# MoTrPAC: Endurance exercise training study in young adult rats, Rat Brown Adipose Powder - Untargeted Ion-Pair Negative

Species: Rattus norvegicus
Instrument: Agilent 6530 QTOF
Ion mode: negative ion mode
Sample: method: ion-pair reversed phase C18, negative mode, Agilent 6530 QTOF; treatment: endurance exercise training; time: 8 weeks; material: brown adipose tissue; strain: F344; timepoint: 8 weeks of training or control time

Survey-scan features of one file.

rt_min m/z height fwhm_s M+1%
2.46 376.098 4.0e3 19 -
2.46 512.082 4.0e3 12 -
2.46 407.069 3.9e3 9 -
2.46 362.001 3.7e3 15 -
2.46 536.057 3.0e3 13 -
2.46 464.038 3.0e3 27 -
2.46 576.107 2.8e3 11 -
2.46 509.116 2.7e3 6 -
2.46 528.069 2.4e3 8 -
2.46 390.051 2.3e3 19 -
2.48 401.052 5.5e3 8 -
2.48 441.006 5.5e3 8 -
2.48 534.080 3.6e3 10 -
2.48 554.128 3.4e3 16 -
2.48 416.018 3.3e3 15 -
2.48 552.058 3.2e3 21 -
2.48 628.042 3.0e3 9 -
2.48 347.048 3.0e3 8 -
2.48 458.929 2.7e3 8 -
2.48 483.055 2.7e3 6 -
2.48 523.009 2.5e3 8 -
2.48 446.067 2.4e3 26 -
2.48 429.051 2.3e3 6 -
2.48 363.002 2.3e3 8 -
2.48 412.068 2.3e3 8 -
2.48 610.060 2.2e3 4 -
2.48 540.969 2.1e3 9 -
2.50 423.032 5.1e3 8 -
2.50 505.034 3.5e3 6 -
2.50 443.001 2.5e3 11 -
2.51 141.017 7.4e3 19 -
2.51 400.979 2.5e3 18 -
2.53 556.970 5.6e3 14 -
2.53 392.965 4.1e3 25 -
2.53 558.964 2.9e3 14 -
2.53 570.057 2.1e3 9 -
2.53 494.936 2.1e3 20 -
2.55 456.995 4.0e3 16 34
2.55 498.982 3.3e3 14 28
2.55 296.901 2.4e3 13 -
2.55 620.996 2.3e3 11 -
2.55 396.875 2.2e3 17 -
2.55 143.992 2.1e3 10 -
2.56 234.976 1.0e4 21 -
2.56 480.985 5.4e3 14 33
2.56 232.869 2.8e3 17 -
2.56 510.934 2.3e3 11 -
2.56 562.987 2.3e3 16 -
2.56 576.939 2.3e3 17 -
2.56 429.950 2.2e3 14 -
2.56 656.951 2.1e3 12 -
2.58 299.006 8.9e3 17 -
2.58 398.982 6.0e3 17 -
2.58 538.997 4.3e3 13 -
2.58 416.979 3.2e3 17 -
2.58 574.951 2.8e3 15 -
2.58 394.960 2.5e3 16 -
2.58 505.002 2.4e3 15 -
2.58 529.925 2.1e3 13 -
2.60 374.993 6.4e3 13 -
2.60 463.012 5.3e3 15 -
2.60 474.968 5.2e3 16 -
2.60 422.998 4.1e3 14 -
2.60 516.955 3.9e3 15 36
2.60 598.956 3.0e3 16 -
2.60 492.948 2.2e3 9 -
2.60 550.889 2.1e3 13 -
2.60 552.882 2.1e3 13 -
2.61 381.009 7.6e3 16 -
2.61 316.979 4.8e3 19 -
2.61 340.995 3.9e3 13 -
2.61 580.986 2.5e3 14 -
2.61 592.940 2.1e3 9 -
2.63 236.972 3.9e3 18 -
2.63 410.938 2.2e3 18 -
2.65 476.963 2.8e3 15 -
2.68 216.854 8.6e3 61 -
2.68 358.948 2.8e3 7 -
2.68 534.918 2.1e3 15 -
2.70 276.941 2.5e3 15 -
2.71 217.854 2.4e3 40 -
2.98 129.061 5.1e3 11 -
2.98 287.050 2.7e3 9 -
2.98 327.004 2.5e3 12 -
3.00 305.023 3.6e3 11 -
3.15 387.118 4.2e3 9 -
3.23 390.859 2.1e3 25 -
3.24 534.923 2.7e3 25 -
3.26 422.998 4.9e3 29 -
3.26 340.994 3.6e3 30 -
3.26 598.957 2.9e3 19 -
3.26 504.999 2.8e3 31 -
3.26 440.968 2.6e3 23 -
3.28 158.939 6.3e3 40 -
3.28 434.951 3.5e3 31 -
3.28 416.979 3.4e3 30 -
3.28 232.870 2.8e3 24 -
3.29 141.017 5.8e3 44 -
3.29 334.977 2.6e3 26 -
3.29 435.966 2.4e3 31 -
3.29 574.951 2.4e3 28 -
3.29 576.936 2.2e3 41 -
3.29 558.957 2.1e3 11 -
3.31 516.955 4.0e3 31 -
3.31 498.983 3.7e3 38 -
3.31 410.938 2.5e3 21 -
3.34 518.952 2.3e3 25 37
3.34 396.876 2.0e3 14 -
3.39 556.971 3.5e3 39 32
3.39 529.923 3.1e3 33 -
3.41 492.941 2.2e3 22 -
3.49 134.895 2.8e3 16 -
3.49 447.921 2.3e3 34 -
3.49 476.964 2.1e3 27 -
3.54 589.069 4.2e3 11 34
3.54 365.050 2.7e3 10 -
3.54 547.020 2.5e3 12 -
3.54 657.061 2.2e3 12 42
3.56 633.124 6.2e3 11 -
3.56 847.198 5.4e3 9 49
3.56 383.015 5.2e3 13 31
3.56 118.928 2.9e3 13 -
3.56 513.083 2.1e3 13 -
3.58 443.036 1.1e4 13 29
3.58 440.027 7.7e3 12 31
3.58 591.074 6.0e3 11 40
3.58 431.080 4.7e3 12 -
3.58 825.217 4.5e3 9 51
3.58 639.139 4.1e3 11 -
3.58 651.095 3.1e3 10 41
3.58 803.236 2.9e3 11 45
3.58 303.050 2.7e3 12 -
3.58 475.992 2.7e3 13 -
3.58 500.951 2.5e3 13 -
3.58 415.978 2.1e3 13 -
3.59 425.063 1.0e4 13 22
3.59 130.945 5.6e3 20 -
3.59 99.926 5.3e3 16 -
3.59 465.017 5.0e3 12 24
3.59 406.992 4.6e3 13 41
3.59 841.183 3.9e3 9 40
3.59 613.055 2.1e3 10 41
3.61 507.066 6.2e3 12 24
3.61 588.066 5.6e3 12 -
3.61 291.989 5.1e3 35 -
3.61 117.929 5.0e3 15 -
3.61 249.978 3.5e3 23 -
3.61 525.038 3.1e3 13 28
3.61 114.935 2.9e3 14 -
3.61 429.949 2.9e3 33 -
3.63 715.125 3.7e3 11 -
3.63 365.919 2.9e3 35 -
3.63 135.032 2.8e3 11 -
3.63 511.952 2.6e3 31 -
3.63 482.982 2.6e3 21 -
3.64 267.935 2.7e3 31 -
3.68 347.946 2.5e3 33 -
3.69 467.038 5.1e3 5 35
3.69 470.045 2.8e3 5 -
3.71 636.077 2.4e3 7 47
3.71 639.082 2.2e3 11 -
3.73 347.017 2.9e3 10 -
3.73 151.063 2.1e3 9 -
3.74 102.056 7.5e3 8 -
3.74 346.012 6.6e3 11 -
3.76 132.924 5.6e3 7 -
3.76 128.036 4.0e3 10 -
3.76 100.934 2.7e3 7 -
3.76 516.048 2.4e3 11 -
3.78 215.961 8.0e3 7 21
3.78 201.982 5.0e3 7 -
3.78 227.961 3.4e3 7 14
3.78 351.015 2.8e3 10 -
3.78 617.099 2.6e3 9 33
3.79 349.019 7.0e3 10 -
3.79 115.921 3.9e3 8 -
3.79 636.073 2.1e3 12 -
3.81 316.084 3.9e3 10 -
3.83 515.046 3.7e3 12 -
3.83 337.063 3.7e3 11 -
3.84 353.028 3.9e3 13 -
3.84 371.000 2.8e3 13 -
3.88 117.929 2.7e3 11 -
3.88 443.036 2.4e3 6 -
3.88 349.076 2.2e3 6 -
3.89 118.926 2.3e3 25 -
3.93 434.950 2.3e3 24 -
3.98 217.003 9.0e3 24 -
3.98 398.982 4.1e3 22 -
3.98 374.992 3.7e3 22 -
3.98 316.979 2.8e3 27 -
3.98 463.012 2.2e3 23 -
3.99 381.010 3.3e3 22 -
3.99 511.952 2.7e3 19 -
3.99 516.954 2.5e3 22 -
3.99 456.996 2.5e3 23 -
4.01 216.854 3.6e3 26 -
4.01 59.015 2.2e3 27 -
4.01 476.964 2.1e3 19 -
4.03 480.985 2.7e3 22 -
